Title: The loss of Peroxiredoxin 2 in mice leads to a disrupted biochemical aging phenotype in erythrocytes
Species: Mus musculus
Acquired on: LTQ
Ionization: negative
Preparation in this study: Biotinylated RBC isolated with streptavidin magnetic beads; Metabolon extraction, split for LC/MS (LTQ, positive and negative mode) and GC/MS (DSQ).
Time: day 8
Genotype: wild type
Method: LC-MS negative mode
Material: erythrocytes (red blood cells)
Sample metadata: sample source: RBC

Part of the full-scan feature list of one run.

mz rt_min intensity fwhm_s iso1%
242.2 4.30 1.9e3 4 -
429.1 4.30 1.4e3 7 -
436.1 4.30 1.2e3 5 -
356.0 4.30 1.1e3 3 -
503.8 4.30 9.9e2 2 -
341.1 4.30 9.7e2 6 -
156.3 4.30 2.2e3 2 -
476.5 4.30 1.4e3 12 -
435.7 4.30 1.3e3 7 -
188.0 4.30 1.1e3 6 -
458.0 4.30 1.1e3 2 -
414.8 4.30 9.5e2 5 -
498.3 4.31 1.2e3 6 -
388.3 4.31 1.1e3 7 -
685.7 4.31 1.1e3 3 -
502.5 4.32 2.0e3 10 -
387.4 4.33 1.4e3 4 -
237.1 4.33 1.3e3 12 -
670.0 4.33 1.1e3 4 -
300.8 4.33 1.3e3 6 -
434.7 4.33 1.1e3 10 -
384.3 4.33 1.0e3 7 -
264.3 4.34 1.8e3 5 -
345.6 4.34 1.4e3 4 -
302.8 4.34 1.3e3 3 -
218.5 4.34 1.2e3 3 -
488.3 4.34 1.1e3 12 -
465.0 4.34 1.0e3 5 -
338.2 4.34 9.9e2 2 -
416.2 4.35 4.8e3 2 -
246.3 4.35 1.5e3 7 -
338.8 4.35 1.4e3 11 -
396.7 4.35 1.4e3 5 -
367.6 4.35 1.3e3 5 -
532.5 4.35 1.2e3 4 -
361.1 4.35 1.0e3 2 -
307.1 4.35 9.7e2 11 -
462.1 4.36 1.4e3 3 -
482.7 4.36 1.3e3 3 -
501.5 4.36 1.3e3 4 -
496.0 4.36 1.1e3 4 -
518.1 4.36 1.1e3 4 -
543.4 4.36 9.7e2 9 -
417.6 4.36 2.5e3 5 -
267.1 4.36 1.8e3 16 -
524.4 4.36 1.7e3 9 -
500.4 4.36 1.5e3 3 -
420.5 4.36 9.9e2 8 -
944.3 4.37 5.3e3 2 -
329.4 4.37 1.5e3 11 -
429.5 4.37 1.4e3 16 -
618.9 4.37 1.3e3 2 -
302.4 4.37 1.1e3 5 -
348.1 4.37 1.1e3 5 -
404.1 4.37 9.5e2 8 -
339.8 4.37 9.4e2 3 -
248.1 4.38 2.6e3 2 -
602.3 4.38 1.2e3 4 -
492.6 4.38 1.1e3 7 -
303.8 4.38 1.1e3 3 -
540.3 4.38 9.5e2 3 -
512.2 4.39 9.9e3 3 28
513.2 4.39 4.9e3 4 -
396.3 4.39 2.1e3 9 -
617.5 4.39 1.4e3 2 -
427.9 4.39 1.2e3 2 -
266.4 4.39 9.8e2 3 -
354.7 4.39 9.7e2 4 -
228.3 4.40 4.1e3 9 -
316.7 4.40 3.5e3 7 -
399.2 4.40 2.0e3 5 -
493.5 4.40 1.4e3 4 -
506.9 4.40 1.3e3 5 -
464.1 4.40 1.3e3 2 -
442.6 4.40 1.1e3 11 -
570.6 4.40 1.1e3 11 -
384.8 4.40 1.1e3 14 -
258.4 4.40 1.1e3 8 -
225.1 4.40 2.3e3 15 -
328.0 4.40 1.7e3 2 -
296.3 4.40 1.6e3 6 -
637.1 4.40 1.4e3 1 -
259.1 4.40 1.2e3 10 -
534.5 4.40 1.2e3 3 -
396.0 4.41 1.8e3 2 -
330.1 4.41 1.7e3 5 -
264.6 4.41 1.7e3 3 -
394.8 4.41 1.6e3 10 -
314.6 4.41 1.2e3 3 -
480.3 4.41 1.1e3 8 -
312.8 4.42 5.9e3 6 -
374.8 4.42 3.9e3 2 36
439.8 4.42 1.7e3 8 -
447.7 4.42 1.4e3 8 -
482.3 4.42 1.2e3 3 -
552.5 4.42 1.1e3 5 -
474.8 4.42 1.1e3 3 -
315.7 4.42 1.0e3 16 -
590.4 4.42 1.0e3 8 -
363.3 4.43 1.5e3 5 -
280.2 4.43 1.5e3 4 -
446.8 4.43 1.5e3 5 -
514.2 4.43 1.4e3 6 54
340.7 4.43 1.3e3 14 -
468.6 4.43 1.3e3 8 -
376.7 4.43 1.3e3 3 -
432.8 4.43 1.2e3 3 -
389.7 4.43 1.1e3 3 -
577.9 4.43 1.0e3 5 -
206.2 4.43 4.8e3 3 -
252.2 4.43 1.9e3 3 -
416.2 4.43 1.8e3 3 -
498.5 4.43 1.6e3 2 -
323.1 4.43 1.3e3 4 -
325.1 4.43 1.2e3 3 -
438.5 4.43 1.2e3 3 -
222.1 4.43 1.0e3 6 -
441.8 4.43 1.0e3 4 -
478.4 4.43 1.0e3 3 -
455.4 4.43 9.8e2 5 -
403.0 4.43 9.5e2 5 -
415.4 4.44 1.2e3 5 -
449.7 4.44 1.1e3 9 -
242.3 4.45 2.4e3 5 -
191.1 4.45 1.8e3 17 -
326.6 4.45 1.7e3 4 -
416.7 4.45 1.7e3 8 -
347.2 4.45 1.6e3 4 -
309.4 4.45 1.3e3 5 -
490.2 4.45 1.2e3 3 -
461.4 4.45 1.2e3 3 -
347.9 4.46 6.3e3 1 -
362.9 4.46 1.4e3 3 -
431.8 4.46 1.0e3 4 -
257.2 4.46 3.2e3 2 -
436.8 4.46 2.0e3 10 -
435.4 4.46 1.7e3 5 -
567.8 4.46 1.5e3 2 -
235.1 4.46 1.4e3 3 -
513.3 4.46 1.2e3 9 -
670.2 4.47 1.1e3 4 -
239.1 4.48 4.8e3 2 -
472.2 4.48 2.1e3 3 -
392.7 4.48 1.7e3 7 -
502.0 4.48 1.6e3 5 -
262.3 4.48 1.3e3 3 -
430.0 4.48 1.3e3 4 -
473.2 4.48 1.2e3 2 -
516.5 4.48 1.1e3 4 -
421.9 4.48 1.0e3 5 -
504.5 4.48 1.0e3 3 -
606.5 4.48 9.6e2 3 -
460.2 4.49 1.5e3 8 -
454.5 4.49 1.4e3 4 -
578.2 4.49 1.3e3 2 -
520.4 4.49 1.3e3 4 -
341.8 4.49 9.9e2 4 -
312.5 4.49 4.3e3 14 -
272.8 4.49 2.5e3 5 -
417.7 4.49 1.9e3 5 -
286.4 4.49 1.7e3 6 -
577.5 4.49 1.7e3 4 -
309.1 4.49 1.6e3 11 -
287.2 4.49 1.3e3 3 -
325.5 4.49 1.2e3 4 -
266.5 4.49 9.8e2 3 -
250.2 4.50 2.3e3 6 -
543.1 4.50 1.5e3 5 -
240.2 4.50 1.2e3 5 -
674.2 4.50 9.8e2 1 -
418.0 4.51 3.2e3 5 -
564.2 4.51 1.5e3 8 -
396.7 4.51 1.4e3 8 -
581.6 4.51 1.3e3 5 -
443.7 4.51 1.2e3 7 -
510.6 4.51 1.1e3 8 -
429.1 4.51 1.0e3 9 -
568.3 4.51 1.0e3 3 -
459.6 4.51 9.9e2 4 -
356.6 4.52 4.9e3 22 19
252.7 4.52 1.9e3 3 -
476.3 4.52 1.8e3 5 -
244.1 4.52 1.5e3 18 -
506.7 4.52 1.4e3 9 -
427.8 4.52 1.4e3 2 -
434.0 4.52 1.4e3 5 -
612.6 4.52 1.4e3 2 -
590.4 4.52 1.3e3 4 -
477.5 4.52 1.3e3 4 -
371.8 4.52 9.9e2 5 -
387.6 4.52 1.7e3 8 -
458.6 4.52 1.1e3 7 -
523.4 4.52 1.0e3 6 -
440.2 4.53 3.3e3 3 -
524.5 4.53 2.1e3 9 -
478.5 4.53 1.5e3 3 -
585.5 4.53 1.5e3 2 -
673.9 4.53 1.4e3 2 -
500.1 4.53 1.2e3 6 -
461.6 4.53 1.2e3 12 -
438.4 4.53 1.2e3 4 -
472.8 4.53 1.1e3 3 -
452.5 4.53 1.1e3 3 -
457.6 4.53 1.0e3 5 -
384.4 4.53 1.0e3 5 -
371.0 4.53 9.8e2 3 -
528.3 4.54 1.6e3 8 -
484.6 4.54 1.5e3 4 -
428.6 4.54 1.4e3 4 -
354.9 4.54 9.5e2 4 -
503.4 4.54 9.5e2 11 -
457.1 4.55 7.8e3 1 31
345.0 4.55 1.6e3 12 -
485.5 4.55 1.5e3 3 -
462.2 4.55 1.3e3 10 -
497.8 4.55 1.2e3 2 -
597.4 4.55 1.1e3 3 -
601.7 4.56 1.2e3 2 -
649.9 4.56 1.1e3 2 -
365.4 4.56 1.1e3 8 -
415.0 4.56 1.1e3 4 -
352.6 4.56 9.8e2 4 -
286.7 4.56 2.8e3 18 23
156.2 4.56 1.2e3 7 -
374.5 4.56 1.2e3 14 -
640.8 4.56 1.1e3 1 -
586.0 4.56 1.0e3 8 -
530.8 4.56 1.0e3 3 -
508.8 4.56 9.7e2 7 -
418.4 4.57 4.2e3 7 -
578.0 4.57 3.2e3 6 37
546.3 4.57 1.8e3 17 -
547.2 4.57 1.6e3 3 -
433.5 4.57 1.3e3 5 -
647.2 4.57 1.1e3 4 53
395.0 4.57 1.1e3 14 -
412.8 4.57 1.0e3 5 -
527.9 4.57 1.0e3 4 -
468.2 4.57 1.0e3 4 -
542.8 4.57 1.0e3 4 -
515.4 4.57 9.7e2 2 -
341.4 4.57 9.5e2 5 -
174.3 4.58 1.0e4 2 -
392.5 4.58 2.0e3 6 -
407.3 4.58 1.7e3 3 -
704.6 4.58 1.7e3 2 -
272.3 4.58 1.6e3 3 -
518.8 4.58 1.3e3 11 -
344.2 4.58 1.3e3 5 -
228.3 4.59 3.3e3 6 -
259.0 4.59 2.0e3 4 -
285.3 4.59 1.8e3 6 -
222.0 4.59 1.5e3 3 -
451.8 4.59 1.3e3 2 -
404.7 4.59 1.2e3 4 -
545.5 4.59 1.0e3 2 -
708.8 4.59 9.9e2 4 -
446.6 4.59 1.1e3 6 -
539.8 4.59 9.9e2 5 -
299.3 4.60 2.4e3 4 -
237.2 4.60 1.6e3 3 -
303.4 4.60 1.6e3 4 -
502.7 4.60 1.6e3 5 -
363.2 4.60 1.2e3 5 -
419.3 4.60 1.2e3 5 -
349.7 4.60 1.1e3 4 -
311.2 4.61 4.1e3 4 -
239.2 4.61 3.4e3 3 -
240.2 4.61 1.6e3 3 -
321.4 4.61 1.4e3 7 -
672.7 4.61 1.4e3 4 -
754.2 4.61 1.3e3 2 -
394.3 4.61 1.2e3 4 -
520.7 4.61 1.1e3 10 -
573.5 4.61 1.0e3 6 -
373.5 4.62 1.7e3 7 -
407.8 4.62 1.6e3 3 -
406.8 4.62 1.6e3 5 -
266.0 4.62 1.5e3 2 -
462.9 4.62 1.4e3 4 -
486.2 4.62 1.1e3 5 -
496.2 4.62 1.1e3 4 -
569.4 4.62 1.0e3 5 -
262.1 4.62 5.2e3 2 -
396.1 4.62 2.5e3 12 -
372.5 4.62 1.5e3 5 -
236.9 4.62 1.4e3 4 -
645.3 4.62 1.4e3 2 -
385.3 4.62 1.4e3 3 -
429.5 4.62 1.3e3 5 -
479.8 4.62 1.3e3 2 -
476.2 4.62 1.2e3 6 -
376.1 4.62 1.2e3 4 -
369.5 4.62 1.2e3 3 -
402.1 4.62 1.2e3 5 -
552.7 4.62 1.1e3 4 -
421.0 4.62 1.1e3 6 -
499.8 4.62 1.0e3 4 -
640.4 4.62 1.0e3 6 -
511.3 4.62 9.8e2 4 -
403.2 4.62 9.7e2 5 -
212.2 4.63 4.3e3 12 -
370.6 4.63 2.6e3 14 -
345.6 4.63 1.9e3 2 -
456.5 4.63 1.9e3 5 -
301.1 4.63 1.7e3 11 -
632.3 4.63 1.3e3 4 45
434.5 4.63 1.2e3 6 -
858.9 4.64 2.9e3 3 -
336.7 4.64 2.0e3 4 -
506.3 4.64 1.4e3 2 -
478.4 4.64 1.3e3 5 -
406.4 4.64 1.3e3 4 -
444.5 4.64 1.3e3 1 -
540.4 4.64 1.0e3 8 -
147.1 4.65 3.4e3 52 -
327.2 4.65 2.7e3 5 -
313.3 4.65 2.5e3 5 -
326.3 4.65 2.1e3 5 -
405.3 4.65 2.1e3 3 -
246.2 4.65 1.8e3 8 -
303.2 4.65 1.3e3 4 -
542.0 4.65 1.2e3 8 -
331.4 4.65 1.1e3 5 -
301.4 4.65 9.8e2 4 -
329.3 4.65 3.2e3 4 -
324.9 4.65 1.9e3 4 -
566.3 4.65 1.9e3 3 56
341.1 4.65 1.5e3 7 -
472.9 4.65 1.4e3 1 -
650.7 4.65 1.2e3 4 32
324.1 4.65 1.0e3 4 -
353.5 4.65 9.9e2 5 -
555.8 4.65 9.7e2 5 -
376.9 4.66 6.3e3 2 25
328.7 4.66 3.6e3 3 -
586.8 4.66 3.1e3 2 38
492.4 4.66 1.8e3 5 -
315.1 4.66 1.6e3 7 -
363.4 4.66 1.5e3 4 -
544.3 4.66 1.5e3 3 -
671.5 4.66 1.1e3 4 -
409.7 4.66 9.7e2 4 -
858.2 4.66 9.7e2 4 -
260.6 4.66 9.6e2 3 -
577.9 4.66 9.5e2 2 -
493.2 4.67 1.8e3 2 39
386.5 4.67 1.5e3 6 -
354.6 4.67 1.4e3 5 -
615.8 4.67 1.3e3 6 -
610.0 4.67 1.2e3 4 -
588.6 4.67 1.2e3 4 -
489.4 4.67 1.1e3 4 -
498.7 4.67 1.0e3 4 -
266.4 4.68 6.7e3 3 -
265.3 4.68 2.9e3 10 -
204.2 4.68 1.5e3 8 -
672.3 4.68 1.3e3 3 -
348.4 4.68 1.1e3 3 -
312.6 4.68 4.4e3 7 -
264.4 4.68 2.9e3 3 -
460.5 4.68 1.9e3 6 -
472.1 4.68 1.3e3 3 -
216.2 4.68 1.3e3 6 -
419.7 4.68 1.2e3 6 -
288.3 4.69 2.4e3 4 -
355.1 4.69 1.8e3 10 -
338.6 4.69 1.7e3 6 -
475.9 4.69 1.6e3 5 -
335.4 4.69 1.4e3 3 -
474.8 4.69 1.3e3 4 -
375.3 4.69 1.2e3 4 -
458.0 4.69 1.0e3 2 -
449.3 4.69 1.0e3 7 -
288.9 4.70 7.9e3 2 17
304.0 4.70 2.3e3 1 -
372.8 4.70 1.7e3 6 -
467.3 4.70 1.5e3 3 -
290.4 4.70 1.2e3 3 -
522.3 4.70 1.1e3 3 -
670.4 4.70 1.1e3 7 -
705.8 4.70 1.0e3 3 -
684.1 4.70 1.0e3 2 -
410.3 4.70 9.6e2 6 -
440.2 4.71 4.1e3 4 -
546.5 4.71 2.1e3 2 -
543.7 4.71 1.9e3 4 -
484.6 4.71 1.7e3 7 -
392.7 4.71 1.6e3 5 -
434.1 4.71 1.4e3 6 -
432.7 4.71 1.1e3 1 -
416.4 4.71 1.1e3 3 -
559.4 4.71 9.8e2 2 -
345.0 4.71 1.5e3 10 -
399.3 4.71 1.4e3 3 -
420.4 4.71 1.4e3 1 -
452.4 4.71 1.4e3 3 -
526.2 4.71 1.4e3 2 53
482.5 4.71 1.3e3 4 -
476.9 4.71 1.3e3 2 -
